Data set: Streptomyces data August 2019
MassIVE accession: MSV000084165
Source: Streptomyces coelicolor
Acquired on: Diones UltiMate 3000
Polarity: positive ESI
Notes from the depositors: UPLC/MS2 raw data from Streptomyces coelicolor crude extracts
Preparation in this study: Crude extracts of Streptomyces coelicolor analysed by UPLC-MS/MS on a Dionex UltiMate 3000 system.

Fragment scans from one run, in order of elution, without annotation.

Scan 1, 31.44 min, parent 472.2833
peakList = [(61.9212,3.20),(175.0866,17.43),(177.0659,100.00),(264.1964,20.94),(280.1906,5.59),(408.8276,4.17)]

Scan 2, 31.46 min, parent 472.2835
peakList = [(98.9417,4.02),(175.0876,24.74),(177.0661,100.00),(186.8634,4.11),(264.1972,20.97),(280.1919,18.91),(329.0071,3.49),(334.1158,3.65),(359.3444,3.97),(408.2289,6.03)]

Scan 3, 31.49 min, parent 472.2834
peakList = [(79.9431,3.55),(175.0867,16.03),(177.0660,100.00),(264.1966,20.89),(292.2732,4.39)]

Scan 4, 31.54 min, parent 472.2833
peakList = [(88.0118,3.12),(175.0876,16.08),(177.0659,100.00),(224.8652,4.44),(264.1969,17.65),(280.1922,8.20),(282.9066,3.98),(289.8840,3.75),(332.2765,4.17),(440.2551,4.67)]

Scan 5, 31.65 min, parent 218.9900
peakList = [(60.9580,6.23),(154.9422,38.18),(166.8484,6.80),(172.9527,100.00),(190.9634,63.38)]

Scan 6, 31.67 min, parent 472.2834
peakList = [(62.0691,3.62),(100.1045,4.69),(175.0868,16.71),(177.0659,100.00),(199.0663,4.53),(264.1951,9.22),(280.1911,16.78),(308.0176,4.69),(311.3317,4.82),(429.6845,5.06),(433.4050,6.15)]

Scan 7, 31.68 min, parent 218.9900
peakList = [(79.9967,4.84),(103.9216,6.10),(154.9417,30.54),(172.9528,100.00),(190.9637,60.69),(198.7616,6.10)]

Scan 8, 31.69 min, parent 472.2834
peakList = [(103.9928,5.71),(175.0868,10.82),(177.0660,100.00),(264.1960,13.09),(280.1891,6.79),(284.3559,5.46),(300.0276,6.16),(335.2586,6.59)]

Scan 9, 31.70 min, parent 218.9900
peakList = [(142.0528,5.98),(154.9422,10.88),(172.9527,100.00),(190.9648,39.06)]

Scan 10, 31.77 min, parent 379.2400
peakList = [(65.0717,1.20),(75.1017,1.57),(78.9987,1.32),(80.0551,2.35),(89.0604,10.83),(133.0860,8.59),(176.9596,1.40),(205.7634,1.59),(263.1539,10.89),(331.8816,1.72),(333.3801,1.69),(379.2379,100.00)]

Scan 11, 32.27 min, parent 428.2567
peakList = [(66.9381,2.16),(83.0667,2.02),(227.0320,2.40),(266.2120,4.10),(292.1909,3.46),(308.1385,10.66),(342.7284,3.54),(392.2319,3.98),(410.2442,100.00),(428.2549,85.89)]

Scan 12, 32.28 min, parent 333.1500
peakList = [(59.9489,2.94),(113.9316,3.29),(168.9391,3.45),(223.1504,3.69),(226.0736,7.51),(229.0972,20.18),(241.0970,74.17),(255.1123,8.73),(267.1177,3.50),(283.1076,100.00),(301.1197,6.75)]

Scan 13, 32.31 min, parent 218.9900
peakList = [(154.9421,27.29),(166.0625,5.01),(172.9527,100.00),(190.9648,45.17)]

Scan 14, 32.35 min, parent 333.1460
peakList = [(92.0846,1.54),(105.1350,1.50),(226.0743,6.15),(229.0975,16.27),(241.0972,76.22),(255.1134,12.72),(268.0850,2.14),(283.1076,100.00),(301.1182,14.00)]

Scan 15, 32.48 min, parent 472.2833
peakList = [(175.0873,12.61),(177.0661,100.00),(264.1958,15.47),(422.2445,3.15)]

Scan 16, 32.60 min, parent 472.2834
peakList = [(97.1129,3.09),(101.0359,3.36),(145.9462,4.07),(175.0869,12.76),(177.0659,100.00),(264.1962,17.57),(278.7724,3.50),(280.1910,4.40),(362.2338,4.30),(383.4148,3.92),(391.4161,3.26)]

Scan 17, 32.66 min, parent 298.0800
peakList = [(86.9135,3.48),(97.0186,3.72),(97.8770,3.41),(144.0441,4.01),(147.1171,3.68),(151.8167,3.90),(183.8900,3.69),(239.0371,5.18),(257.0481,8.43),(275.0574,100.00),(280.0720,40.11),(280.1001,4.21),(298.0824,14.47)]

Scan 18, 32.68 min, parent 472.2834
peakList = [(132.9973,2.73),(175.0868,15.50),(177.0659,100.00),(220.8243,2.85),(246.1016,2.90),(264.1967,15.83),(280.1908,3.20),(374.2415,3.19),(408.2314,3.26),(419.4923,2.90)]

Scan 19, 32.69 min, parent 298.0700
peakList = [(98.1048,5.15),(201.0207,7.57),(239.0365,5.10),(257.0476,17.75),(269.3344,3.63),(275.0576,100.00),(280.0712,36.82),(293.0712,5.06)]

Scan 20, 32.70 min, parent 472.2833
peakList = [(51.9379,2.40),(60.0329,2.60),(175.0875,12.32),(177.0660,100.00),(264.1967,12.79)]

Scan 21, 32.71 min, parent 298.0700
peakList = [(91.1241,2.81),(239.0366,4.81),(249.7402,3.69),(257.0471,20.06),(275.0579,100.00),(280.0712,33.98),(293.0676,4.64)]

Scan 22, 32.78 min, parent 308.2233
peakList = [(220.9062,14.39),(238.9185,5.24),(245.7864,3.84),(290.2122,15.30),(308.2218,100.00)]

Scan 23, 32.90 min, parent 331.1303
peakList = [(62.9609,1.85),(210.0921,11.34),(224.1070,3.35),(227.1181,26.32),(252.1033,8.12),(253.0974,11.38),(269.1284,55.81),(269.1569,2.96),(270.1128,9.38),(271.1076,100.00),(272.1177,11.68),(287.1384,22.51)]

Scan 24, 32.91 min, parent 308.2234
peakList = [(179.8154,3.84),(220.9060,18.86),(290.2122,16.20),(308.2216,100.00)]

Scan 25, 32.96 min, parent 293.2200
peakList = [(101.0602,29.20),(163.1116,4.77),(231.1729,4.58),(233.1909,6.87),(258.1870,5.00),(259.1690,56.35),(276.1960,100.00)]

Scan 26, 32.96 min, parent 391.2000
peakList = [(57.0709,12.61),(71.0864,13.39),(149.0236,100.00),(167.0345,3.27),(171.0141,3.30),(230.1175,31.69),(270.3269,3.34),(312.1680,3.71),(359.9448,3.84),(391.2032,29.00)]

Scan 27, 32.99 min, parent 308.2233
peakList = [(167.8945,3.17),(220.9064,14.09),(268.0189,3.03),(290.2118,14.17),(291.0394,3.17),(291.0796,3.41),(308.2218,100.00)]

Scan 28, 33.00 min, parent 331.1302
peakList = [(57.0524,1.68),(122.0602,2.02),(135.0814,1.81),(210.0908,13.04),(224.1079,2.82),(227.1178,25.56),(252.1017,3.73),(253.0975,9.60),(269.1284,50.29),(270.1125,11.62),(271.1077,100.00),(272.1158,9.64),(285.1227,2.43),(287.1392,19.38)]

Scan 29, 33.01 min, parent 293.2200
peakList = [(83.0949,3.43),(88.0913,4.43),(97.0372,3.37),(101.0604,18.55),(123.1189,3.33),(145.1014,4.99),(163.1114,6.65),(199.1480,7.10),(231.1742,18.73),(233.1903,8.28),(248.2010,14.44),(259.1697,61.62),(276.1958,100.00),(293.2228,4.08)]

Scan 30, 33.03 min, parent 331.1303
peakList = [(54.9102,2.69),(116.8594,3.04),(138.1529,2.98),(182.8577,2.88),(210.0916,13.55),(224.1086,3.71),(227.1179,19.19),(253.0975,7.40),(269.1281,59.03),(270.1114,6.33),(271.1079,100.00),(272.1162,13.37),(287.1389,19.47)]

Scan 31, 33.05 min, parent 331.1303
peakList = [(86.0122,4.46),(92.9277,4.94),(120.0453,5.53),(210.0914,12.24),(227.1188,20.61),(269.1301,50.88),(269.1563,6.87),(270.1114,6.36),(271.1073,100.00),(287.1391,11.09),(307.8478,7.04)]

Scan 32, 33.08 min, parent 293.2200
peakList = [(59.9289,2.33),(74.0076,2.19),(78.0886,2.62),(101.0604,14.22),(126.0217,2.54),(133.1020,2.88),(163.1122,16.13),(177.1273,2.81),(177.8921,2.96),(199.1480,5.70),(213.1649,4.40),(231.1744,17.77),(233.1905,17.05),(241.1599,4.20),(248.2014,5.65),(258.1858,5.59),(259.1693,75.05),(276.1960,100.00)]

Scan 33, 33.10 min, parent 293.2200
peakList = [(91.9425,2.09),(101.0603,13.31),(163.1118,15.10),(175.1119,2.33),(177.1262,2.40),(186.9645,2.59),(189.1651,3.66),(199.1483,9.93),(203.1802,2.60),(213.1635,3.65),(231.1746,15.38),(233.1902,10.95),(241.1584,4.32),(248.2016,8.77),(258.1849,3.41),(259.1692,73.93),(276.1960,100.00)]

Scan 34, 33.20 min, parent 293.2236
peakList = [(59.0504,1.65),(101.0604,11.77),(163.1121,8.65),(189.1639,3.12),(199.1487,7.95),(203.1072,2.62),(208.1346,1.68),(213.1643,3.12),(231.1738,15.31),(233.1900,11.05),(241.1598,3.28),(248.2016,4.08),(258.1859,3.74),(259.1695,55.96),(260.7596,1.78),(276.1958,100.00),(277.1805,3.52),(293.2247,2.41)]

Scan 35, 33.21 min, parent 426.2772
peakList = [(121.0370,6.39),(164.9938,6.88),(175.0868,55.62),(177.0665,28.27),(180.0540,6.61),(234.1848,11.72),(248.2002,13.61),(349.2467,8.04),(360.9835,7.11),(380.2686,100.00),(381.2508,9.42),(408.2640,66.41),(409.2501,77.88)]

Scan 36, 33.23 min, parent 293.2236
peakList = [(63.0777,1.57),(101.0602,13.43),(133.1018,2.68),(145.1015,3.10),(163.1113,13.34),(175.1119,2.57),(177.1271,2.55),(189.0906,3.32),(189.1647,3.36),(199.1484,7.35),(203.1796,3.96),(213.1644,2.78),(231.1748,18.23),(233.1896,12.41),(241.1584,3.26),(248.2019,4.10),(258.1861,2.18),(259.1694,68.41),(276.1959,100.00),(293.2223,2.83)]

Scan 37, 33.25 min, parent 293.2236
peakList = [(101.0605,17.31),(103.0279,2.00),(145.1018,2.10),(159.1159,2.04),(160.8492,1.97),(161.0966,2.38),(163.1117,11.47),(177.1279,2.29),(184.9874,1.66),(189.0917,7.03),(189.1639,3.23),(199.1491,8.00),(203.1796,2.53),(213.1640,2.38),(231.1739,16.10),(233.1902,11.22),(241.1588,2.57),(248.2024,8.58),(258.1862,6.74),(259.1693,72.90),(276.1959,100.00),(293.2239,8.84)]

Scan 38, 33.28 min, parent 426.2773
peakList = [(56.0411,3.72),(56.9676,4.75),(175.0867,76.37),(177.0660,24.71),(234.1852,34.57),(248.2014,19.20),(250.2161,7.17),(349.2499,8.47),(380.2697,100.00),(381.2542,27.69),(394.2482,7.31),(408.2659,72.61),(409.2490,80.52)]

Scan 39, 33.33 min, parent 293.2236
peakList = [(101.0604,21.12),(156.1364,1.70),(163.1117,13.72),(173.1327,2.67),(189.0916,2.38),(189.1269,1.89),(189.1639,3.19),(199.1485,7.86),(213.1652,2.93),(231.1740,14.60),(233.1902,12.45),(241.1586,2.47),(248.2016,4.27),(258.1846,2.32),(259.1694,63.62),(276.1956,100.00),(293.2230,2.99)]

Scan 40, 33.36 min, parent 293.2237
peakList = [(59.0501,1.49),(75.9211,1.81),(81.0761,1.63),(101.0602,19.56),(145.1011,1.79),(163.1117,13.92),(189.0918,3.01),(189.1642,1.90),(199.1489,8.84),(203.1070,2.36),(203.1810,3.53),(213.1647,2.20),(231.1737,14.75),(233.1915,11.42),(241.1590,3.56),(248.2016,8.36),(258.1869,2.46),(259.1693,60.35),(276.1958,100.00),(293.2242,2.72)]

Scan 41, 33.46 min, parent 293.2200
peakList = [(66.9419,1.64),(101.0604,25.81),(163.1121,10.85),(189.0915,2.89),(199.1483,8.44),(203.1068,2.32),(208.8680,1.77),(213.1633,2.84),(231.1744,12.60),(233.1897,13.20),(241.1597,3.63),(248.2005,6.87),(258.1859,2.69),(259.1695,60.40),(276.1956,100.00),(293.2220,2.17)]

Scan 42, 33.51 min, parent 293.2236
peakList = [(59.9622,1.59),(81.0711,1.75),(101.0604,23.29),(145.1020,3.77),(163.1121,10.89),(175.1127,1.81),(187.1122,2.11),(189.0914,2.64),(189.1646,2.30),(199.1483,8.31),(203.1089,2.22),(203.1798,1.90),(213.1640,7.26),(231.1742,11.72),(233.1896,13.24),(241.1600,3.24),(248.2003,6.40),(258.1851,2.71),(259.1694,55.18),(276.1958,100.00),(293.2208,3.47)]

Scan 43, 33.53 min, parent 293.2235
peakList = [(101.0603,23.84),(111.9987,1.80),(145.1012,4.00),(147.1168,2.42),(148.0919,1.92),(163.1115,13.78),(199.1490,8.11),(213.1653,2.69),(217.1590,2.02),(231.1746,13.13),(233.1902,13.55),(241.1581,1.92),(248.1996,5.11),(249.0575,1.86),(258.1845,2.86),(259.1426,2.63),(259.1695,68.65),(276.1956,100.00),(293.2245,3.52)]

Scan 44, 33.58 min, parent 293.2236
peakList = [(59.0503,1.93),(69.0261,2.05),(78.0775,2.00),(101.0602,23.44),(114.8553,1.81),(125.0715,1.82),(145.1016,3.82),(163.1116,12.33),(177.1283,2.36),(189.0907,3.59),(189.1636,3.46),(199.1484,9.73),(203.1082,2.10),(203.1783,2.21),(213.1643,3.25),(231.1748,13.70),(233.1902,15.27),(241.1584,2.94),(248.2009,8.83),(259.1691,67.68),(276.1958,100.00),(293.2217,2.15)]

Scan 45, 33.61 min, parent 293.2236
peakList = [(58.0749,2.02),(101.0603,20.61),(111.9609,2.15),(112.9527,2.08),(163.1116,11.93),(199.1482,8.62),(203.1796,2.41),(213.1639,3.69),(222.0614,2.25),(231.1734,15.61),(233.1902,10.14),(248.2005,4.70),(258.1859,3.82),(259.1695,66.94),(275.0124,2.23),(276.1960,100.00)]

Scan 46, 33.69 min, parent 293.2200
peakList = [(62.9274,2.78),(88.0485,2.97),(101.0605,28.32),(163.1119,6.15),(189.1633,3.94),(199.1478,7.51),(229.1796,3.38),(231.1749,17.90),(233.1908,6.97),(248.2009,4.09),(259.1689,60.60),(276.1960,100.00)]

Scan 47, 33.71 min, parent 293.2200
peakList = [(69.9325,3.31),(100.0674,3.17),(101.0604,22.24),(103.0853,3.50),(126.9891,3.44),(135.9973,3.23),(199.1479,6.57),(231.1744,19.48),(233.1889,6.45),(248.2012,4.54),(259.1696,47.24),(276.1958,100.00),(282.6927,3.65)]

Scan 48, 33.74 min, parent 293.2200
peakList = [(101.0605,28.59),(147.1170,5.42),(197.1795,6.69),(231.1741,9.17),(233.1899,7.06),(248.2015,6.77),(259.1693,53.03),(276.1961,100.00)]

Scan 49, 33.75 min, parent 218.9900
peakList = [(94.1193,5.83),(94.9435,5.64),(126.1129,5.28),(154.9419,27.44),(172.9529,100.00),(190.9644,51.17),(198.2004,5.86),(205.9718,5.53)]

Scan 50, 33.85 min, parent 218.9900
peakList = [(53.0547,4.99),(76.9179,4.46),(154.9416,21.63),(172.9530,100.00),(190.9642,45.70)]

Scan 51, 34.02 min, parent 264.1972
peakList = [(100.0044,5.35),(134.0602,24.19),(246.1845,41.99),(259.2252,5.04),(264.1957,100.00)]

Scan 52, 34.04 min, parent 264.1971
peakList = [(60.8939,4.02),(134.0604,23.82),(148.0754,6.43),(187.0787,4.68),(246.1852,55.27),(264.1956,100.00)]

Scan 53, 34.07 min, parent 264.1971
peakList = [(75.0987,4.48),(88.0008,4.82),(134.0607,29.15),(148.0759,8.63),(167.9451,6.16),(240.9091,6.71),(246.1853,53.76),(264.1956,100.00)]

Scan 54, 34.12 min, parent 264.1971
peakList = [(89.8685,4.43),(126.0979,4.96),(134.0603,33.11),(148.0765,7.44),(209.2356,4.15),(240.9100,6.43),(246.1858,54.30),(264.1956,100.00)]

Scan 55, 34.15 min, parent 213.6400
peakList = [(60.0499,10.31),(67.0552,9.39),(92.0501,46.92),(135.0440,100.00),(149.9409,17.04),(175.0875,24.17),(178.0734,21.61),(179.0822,45.85)]

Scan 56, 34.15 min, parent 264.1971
peakList = [(56.9018,4.01),(89.9076,4.47),(124.1329,4.69),(134.0604,19.42),(148.0759,7.03),(176.9709,5.18),(208.1426,5.00),(225.0462,4.53),(246.1848,56.88),(251.8045,4.58),(264.1956,100.00)]

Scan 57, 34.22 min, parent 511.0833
peakList = [(68.0504,100.00),(158.0100,3.88),(284.1151,3.92),(327.7825,3.89),(380.0222,15.70),(423.0632,5.06),(485.3441,5.21),(511.0808,49.93)]

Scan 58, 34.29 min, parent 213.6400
peakList = [(55.0554,2.25),(57.0709,13.53),(69.0708,2.52),(71.0864,4.39),(92.0504,3.91),(108.0448,2.15),(109.0528,36.55),(110.0605,10.17),(122.0602,7.59),(135.0446,19.46),(149.9407,3.78),(150.0906,2.53),(163.0507,7.90),(164.0572,2.17),(164.1069,2.85),(175.0877,4.25),(178.0737,56.79),(178.1236,4.35),(179.0816,100.00),(191.0822,3.62),(192.1384,9.91),(206.1541,3.01)]

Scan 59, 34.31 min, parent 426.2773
peakList = [(89.0608,2.62),(161.0709,6.90),(175.0867,81.01),(177.0659,33.79),(179.0811,2.25),(206.1905,3.39),(226.0831,2.04),(234.1851,24.07),(248.2011,19.76),(250.2166,10.13),(316.2268,2.48),(318.2059,2.10),(349.2506,7.82),(365.2587,2.02),(366.2540,7.20),(380.2695,100.00),(381.2539,33.76),(391.2397,4.24),(394.2494,13.93),(408.2655,78.71),(409.2486,86.57),(426.2785,11.32)]

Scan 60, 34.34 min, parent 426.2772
peakList = [(77.0293,1.71),(77.8861,1.59),(135.9585,1.96),(161.0713,4.58),(175.0868,82.42),(177.0660,32.98),(179.0815,2.88),(234.1852,28.15),(248.2010,24.37),(250.2165,4.15),(342.2034,1.80),(349.2514,9.83),(366.2540,3.53),(376.2368,3.14),(380.2693,100.00),(381.2531,31.03),(391.2391,11.46),(394.2494,9.74),(408.2656,65.14),(409.2481,88.38),(426.2788,9.86)]
